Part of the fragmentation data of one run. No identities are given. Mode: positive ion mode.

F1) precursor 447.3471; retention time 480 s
[99.1128 (10) / 141.0799 (58) / 149.0189 (4) / 287.8207 (6) / 289.0638 (65) / 307.2273 (22) / 384.1664 (7) / 391.1287 (100) / 392.0447 (9) / 402.1851 (6) / 429.3481 (6) / 431.1003 (57)]

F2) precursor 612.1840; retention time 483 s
[355.0790 (65) / 356.0492 (44) / 357.0770 (100) / 372.3116 (4) / 373.1595 (5) / 427.5216 (5) / 549.2612 (4) / 567.4498 (6) / 579.2188 (11) / 594.2626 (10) / 595.2559 (10)]

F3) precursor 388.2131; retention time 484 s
[162.9851 (26) / 307.3701 (8) / 325.1836 (29) / 331.0855 (13) / 332.1498 (37) / 343.1606 (100) / 370.1646 (11) / 371.2314 (15)]

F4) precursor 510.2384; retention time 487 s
[331.1308 (52) / 369.1827 (9) / 377.0916 (27) / 387.1935 (67) / 409.1180 (26) / 433.1540 (100) / 465.1801 (70)]

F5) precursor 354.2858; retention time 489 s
[103.0062 (100) / 175.0288 (75) / 309.1130 (8) / 336.2681 (7) / 337.2597 (37)]

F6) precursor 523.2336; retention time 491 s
[123.1306 (12) / 151.1776 (9) / 157.0525 (9) / 184.1033 (12) / 195.1063 (14) / 241.2326 (11) / 267.2778 (9) / 281.1797 (19) / 304.1956 (10) / 307.2339 (10) / 308.3312 (18) / 309.1917 (11) / 332.1128 (11) / 334.2935 (11) / 343.2878 (9) / 393.2955 (10) / 397.2604 (16) / 405.3058 (13) / 406.2379 (8) / 417.2977 (13) / 427.2195 (9) / 444.3896 (8) / 447.2076 (12) / 460.3593 (30) / 461.7388 (21) / 462.6555 (9) / 463.3806 (43) / 465.1344 (76) / 467.2081 (18) / 477.7331 (36) / 478.3496 (23) / 487.3589 (28) / 491.2723 (17) / 504.5214 (89) / 505.3825 (100) / 506.1846 (16)]

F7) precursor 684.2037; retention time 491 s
[149.0449 (50) / 167.0555 (9) / 221.0846 (42) / 223.0641 (6) / 225.0428 (40) / 239.0947 (19) / 281.0518 (12) / 285.0098 (37) / 299.0618 (18) / 324.9883 (7) / 341.0178 (63) / 355.0701 (31) / 359.0287 (100) / 400.9836 (17) / 418.9966 (8) / 429.0886 (4)]

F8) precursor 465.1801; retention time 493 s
[259.0241 (6) / 331.1572 (5) / 387.2429 (63) / 409.1372 (27) / 420.3789 (4) / 433.2180 (100) / 447.3932 (6) / 448.2327 (6)]

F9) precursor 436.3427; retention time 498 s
[97.9050 (11) / 98.9843 (100) / 100.1122 (66) / 100.9767 (12) / 139.9122 (9) / 145.0492 (13) / 149.0233 (35) / 165.0318 (22) / 169.0872 (10) / 173.9345 (10) / 183.0418 (52) / 184.0468 (20) / 193.9697 (10) / 229.0024 (73) / 230.0062 (31) / 317.9869 (10) / 392.2556 (24)]

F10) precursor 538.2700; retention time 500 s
[147.0653 (6) / 149.0448 (98) / 150.0439 (11) / 151.0412 (26) / 167.0550 (26) / 221.0843 (11) / 223.0651 (13) / 225.0476 (5) / 239.0950 (9) / 281.0511 (74) / 282.0514 (26) / 283.0488 (77) / 299.0616 (89) / 300.0621 (53) / 301.0589 (100) / 322.9160 (8) / 328.9643 (10) / 331.1351 (5) / 341.0181 (4) / 343.0162 (12) / 344.9755 (21) / 345.9751 (10) / 346.9744 (41) / 357.0645 (4) / 359.0287 (8) / 361.0270 (17) / 415.0379 (6) / 416.0393 (8) / 417.0343 (58) / 419.8531 (17) / 478.8674 (6)]

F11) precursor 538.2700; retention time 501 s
[281.0676 (9) / 282.9868 (13) / 465.2479 (7) / 505.1058 (33) / 521.0595 (100)]

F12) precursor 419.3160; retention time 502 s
[111.0792 (5) / 127.0405 (76) / 148.9546 (16) / 245.0900 (17) / 265.2384 (16) / 275.0553 (100) / 293.1544 (44) / 301.1856 (20) / 338.1208 (5) / 356.2071 (9) / 359.2099 (8) / 374.1879 (12) / 376.9654 (8) / 383.1414 (11) / 401.1554 (37) / 402.3002 (13)]

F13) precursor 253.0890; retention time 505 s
[104.9527 (13) / 123.0384 (6) / 125.1048 (9) / 139.1090 (5) / 141.0843 (5) / 151.1790 (6) / 169.0701 (4) / 175.0115 (5) / 177.1799 (5) / 179.0843 (9) / 193.0177 (14) / 195.0119 (31) / 197.1474 (20) / 207.1721 (22) / 210.9913 (66) / 217.1375 (47) / 221.2272 (4) / 235.1792 (100) / 236.1605 (12)]

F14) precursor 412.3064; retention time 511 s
[103.0223 (13) / 109.0574 (8) / 121.0550 (5) / 135.1190 (6) / 144.9424 (8) / 175.1533 (10) / 191.1721 (16) / 209.1280 (12) / 215.0922 (6) / 226.9983 (5) / 335.2057 (13) / 337.2195 (6) / 349.2044 (20) / 352.1856 (6) / 353.3192 (16) / 367.1150 (100) / 368.1241 (9) / 394.3881 (23) / 395.2824 (15) / 403.8868 (16)]

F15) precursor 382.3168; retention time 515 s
[103.0604 (100) / 175.0458 (71) / 319.0964 (10) / 322.3145 (4) / 337.2863 (38) / 347.2009 (4) / 364.2339 (24) / 365.3666 (10)]

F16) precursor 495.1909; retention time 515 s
[127.0155 (10) / 179.0468 (10) / 181.0260 (33) / 195.0413 (13) / 209.0570 (7) / 227.0466 (7) / 255.1705 (13) / 283.1089 (19) / 313.1200 (58) / 369.1829 (97) / 383.0653 (7) / 439.1281 (100) / 495.1902 (75)]

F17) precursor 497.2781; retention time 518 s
[111.1092 (65) / 138.9959 (7) / 157.0133 (6) / 169.9881 (6) / 183.9084 (5) / 193.0016 (8) / 196.0542 (5) / 197.0242 (7) / 255.0835 (10) / 268.2740 (5) / 279.0657 (6) / 293.2234 (8) / 337.1461 (6) / 349.1193 (6) / 392.3192 (7) / 396.0074 (5) / 401.2485 (25) / 404.2820 (6) / 419.2922 (100) / 421.1512 (6) / 423.3857 (8) / 433.3728 (12) / 434.4011 (19) / 435.1932 (7) / 437.2444 (25) / 439.2419 (15) / 440.3455 (18) / 441.1637 (67) / 447.2048 (23) / 452.2092 (42) / 452.9171 (7) / 453.8971 (11) / 456.8757 (5) / 465.2501 (20) / 479.2946 (56) / 480.2229 (18)]

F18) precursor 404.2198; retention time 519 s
[99.1357 (5) / 113.0521 (15) / 123.1238 (9) / 137.0339 (7) / 157.0813 (7) / 163.1213 (5) / 165.1120 (8) / 169.1357 (5) / 172.1234 (6) / 183.1011 (6) / 191.2465 (5) / 195.1056 (8) / 203.1864 (7) / 216.2052 (6) / 263.1901 (5) / 274.2380 (13) / 284.2327 (5) / 285.1657 (15) / 295.1910 (7) / 304.2902 (6) / 307.1428 (11) / 323.2746 (25) / 325.2766 (9) / 327.1391 (5) / 331.1356 (5) / 341.2658 (92) / 344.1270 (11) / 347.2779 (6) / 357.0600 (7) / 359.2266 (100) / 360.2116 (7) / 362.9804 (7) / 369.1970 (9) / 385.6774 (9) / 386.4571 (43) / 387.3420 (35)]

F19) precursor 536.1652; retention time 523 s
[149.0450 (56) / 167.0555 (13) / 221.0845 (11) / 223.0637 (10) / 225.0424 (4) / 239.0951 (6) / 281.0514 (71) / 299.0620 (100) / 326.9655 (6) / 341.0178 (10) / 344.9765 (25) / 359.0290 (14) / 415.0370 (37)]

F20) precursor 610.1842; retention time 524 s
[149.0449 (16) / 221.0844 (29) / 239.0947 (13) / 266.9997 (4) / 281.0515 (15) / 285.0098 (31) / 299.0619 (21) / 344.9769 (4) / 355.0701 (100) / 400.9849 (11) / 415.0365 (9) / 418.9957 (7)]

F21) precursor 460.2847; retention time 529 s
[355.2341 (5) / 379.2032 (6) / 387.4451 (4) / 397.2007 (33) / 415.1978 (100) / 416.2057 (4) / 442.1791 (9) / 443.2206 (10)]

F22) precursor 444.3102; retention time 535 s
[123.0525 (4) / 265.1012 (5) / 281.1768 (10) / 325.3015 (7) / 341.1670 (5) / 363.2374 (23) / 381.1775 (57) / 386.2780 (9) / 399.1524 (100) / 399.9012 (6) / 410.3969 (5) / 426.2385 (10) / 427.2184 (17) / 429.1428 (7)]

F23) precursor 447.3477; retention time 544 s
[85.0851 (19) / 99.1263 (24) / 141.0585 (60) / 148.9540 (7) / 273.3076 (6) / 288.2588 (7) / 289.1217 (100) / 307.1742 (40) / 326.3179 (4) / 384.2115 (8) / 391.1864 (15) / 401.3324 (6) / 402.2890 (12) / 429.1661 (18) / 430.0751 (5) / 431.1596 (82)]

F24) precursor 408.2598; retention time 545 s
[99.0898 (11) / 111.1166 (6) / 113.0003 (6) / 115.0615 (5) / 123.0419 (6) / 131.0511 (6) / 157.0563 (10) / 181.0970 (4) / 209.0723 (6) / 278.3021 (13) / 282.2912 (9) / 311.2542 (7) / 327.2272 (4) / 329.1026 (6) / 345.0534 (38) / 348.2771 (7) / 349.9810 (7) / 351.1651 (5) / 352.2195 (5) / 363.1966 (100) / 366.0471 (5) / 367.9012 (4) / 372.2393 (5) / 377.9334 (5) / 390.2612 (45) / 391.2740 (13) / 392.0167 (4)]

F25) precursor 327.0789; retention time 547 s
[105.0006 (17) / 174.9998 (9) / 227.1841 (4) / 250.9625 (100) / 309.3071 (15)]

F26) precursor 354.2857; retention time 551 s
[103.0537 (100) / 175.0501 (74) / 309.1659 (6) / 336.1954 (6) / 337.2228 (36)]

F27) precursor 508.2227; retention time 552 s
[122.0872 (17) / 141.1694 (5) / 155.0181 (5) / 181.0719 (4) / 307.2304 (8) / 345.4080 (7) / 347.1845 (5) / 378.2991 (7) / 395.3870 (6) / 404.2417 (6) / 407.0708 (5) / 421.3036 (20) / 427.3784 (16) / 434.7612 (4) / 445.2794 (28) / 448.3901 (10) / 449.7492 (5) / 463.2526 (100) / 464.2782 (7) / 473.1096 (4) / 489.8172 (15) / 490.4780 (37) / 491.4939 (7) / 497.3798 (8)]

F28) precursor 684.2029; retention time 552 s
[149.0450 (29) / 167.0553 (8) / 221.0845 (43) / 223.0633 (6) / 225.0432 (33) / 239.0951 (15) / 266.9989 (4) / 281.0524 (11) / 285.0107 (18) / 295.1014 (5) / 299.0622 (16) / 341.0182 (64) / 355.0701 (60) / 359.0290 (100) / 400.9847 (15) / 418.9955 (10) / 429.0894 (35) / 475.0027 (5)]

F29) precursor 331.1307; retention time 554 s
[175.0004 (52) / 176.9362 (6) / 181.1012 (6) / 227.0091 (6) / 231.0645 (35) / 252.9968 (43) / 254.9929 (27) / 268.2520 (5) / 275.1111 (100) / 276.1930 (6) / 286.2853 (16) / 313.3037 (26) / 314.3764 (6)]

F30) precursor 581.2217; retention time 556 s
[123.0556 (6) / 194.9795 (100) / 205.0265 (5) / 216.0991 (4) / 345.1105 (4) / 449.3870 (5) / 451.2046 (15) / 452.1525 (29) / 483.4687 (5) / 484.3453 (5) / 505.4315 (4) / 525.2877 (6) / 535.5275 (8) / 536.2923 (35) / 538.5915 (4) / 563.2734 (30) / 564.3947 (5) / 572.8008 (5)]

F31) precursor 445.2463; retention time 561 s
[327.2538 (6) / 341.1620 (7) / 353.2967 (12) / 365.2457 (5) / 383.2871 (28) / 386.2265 (6) / 388.1857 (4) / 391.2113 (23) / 401.2062 (25) / 428.1881 (14) / 429.2814 (16) / 430.1236 (100)]

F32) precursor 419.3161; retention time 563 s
[85.0886 (15) / 127.1371 (62) / 265.2061 (18) / 275.0355 (100) / 279.2187 (4) / 289.1198 (6) / 293.1222 (38) / 356.2134 (5) / 373.2773 (4) / 374.2568 (14) / 383.2883 (5) / 401.3124 (32) / 402.2709 (10) / 403.1631 (5)]

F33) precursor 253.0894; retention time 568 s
[59.0848 (7) / 151.0960 (7) / 169.0864 (6) / 183.0116 (7) / 192.9391 (13) / 195.0449 (12) / 197.0119 (10) / 207.1700 (11) / 211.0724 (31) / 217.2183 (26) / 225.1882 (7) / 235.1416 (100)]

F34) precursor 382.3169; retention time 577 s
[103.0336 (100) / 175.0632 (45) / 319.2865 (5) / 337.3125 (23) / 364.2953 (19) / 365.2209 (5)]

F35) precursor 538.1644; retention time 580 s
[281.0114 (11) / 282.0406 (4) / 283.0300 (11) / 493.2366 (11) / 505.1070 (42) / 520.3514 (16) / 521.1679 (100)]

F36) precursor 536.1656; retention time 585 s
[149.0450 (58) / 167.0555 (13) / 221.0844 (12) / 223.0635 (8) / 225.0425 (4) / 239.0948 (5) / 281.0514 (69) / 299.0620 (100) / 326.9664 (7) / 341.0181 (10) / 344.9764 (25) / 359.0289 (15) / 415.0370 (37)]

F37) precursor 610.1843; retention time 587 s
[149.0449 (18) / 221.0843 (26) / 239.0948 (14) / 266.9986 (4) / 281.0512 (14) / 285.0096 (32) / 299.0618 (20) / 344.9756 (4) / 355.0699 (100) / 400.9850 (10) / 415.0372 (8) / 418.9963 (7)]

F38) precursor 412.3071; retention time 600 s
[100.1393 (5) / 103.0526 (11) / 111.0299 (5) / 121.1263 (6) / 135.0958 (6) / 145.0250 (5) / 175.1945 (14) / 177.0327 (4) / 205.8853 (4) / 209.1115 (5) / 215.2015 (11) / 233.1628 (8) / 251.1956 (13) / 265.1252 (10) / 294.0138 (4) / 308.2371 (4) / 309.2338 (7) / 325.0873 (6) / 330.3369 (5) / 335.3894 (13) / 337.2290 (4) / 349.2450 (40) / 350.1673 (7) / 352.2188 (14) / 353.2319 (30) / 354.0837 (5) / 367.2990 (100) / 370.1552 (7) / 371.2265 (5) / 376.1445 (7) / 382.6691 (5) / 394.3187 (35) / 395.3538 (21) / 403.2927 (6)]

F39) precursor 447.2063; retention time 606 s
[165.0314 (13) / 241.0625 (5) / 297.1277 (5) / 298.1282 (9) / 353.1887 (11) / 354.1912 (100) / 391.1440 (10) / 392.1475 (40)]

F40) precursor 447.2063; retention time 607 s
[99.1158 (14) / 123.0022 (11) / 125.0546 (8) / 137.0327 (15) / 139.0642 (9) / 141.0304 (35) / 142.1087 (32) / 162.1992 (10) / 193.2119 (8) / 274.3412 (10) / 289.1194 (32) / 290.1664 (25) / 293.0176 (8) / 308.2048 (30) / 318.3313 (8) / 324.8816 (9) / 335.2545 (14) / 343.3741 (8) / 344.0762 (10) / 353.3110 (8) / 354.1773 (92) / 367.3221 (19) / 369.3890 (10) / 385.1824 (61) / 388.0948 (8) / 390.2357 (10) / 391.2400 (53) / 392.1893 (100) / 393.1249 (12) / 402.3638 (8) / 403.2515 (80) / 404.4202 (9) / 429.5219 (7) / 430.4454 (42) / 432.2072 (69) / 432.8944 (8)]

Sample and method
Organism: Mus musculus
Mass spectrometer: LTQ Orbitrap Velos Pro
Method: lipidomics LC-MS/MS positive mode, LTQ Orbitrap Velos Pro
Treatment: mock inoculation (PBS)
Time: 7 days
Material: lung
Data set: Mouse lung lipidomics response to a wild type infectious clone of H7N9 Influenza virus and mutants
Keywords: omics, lipidomics, H7N9
MassIVE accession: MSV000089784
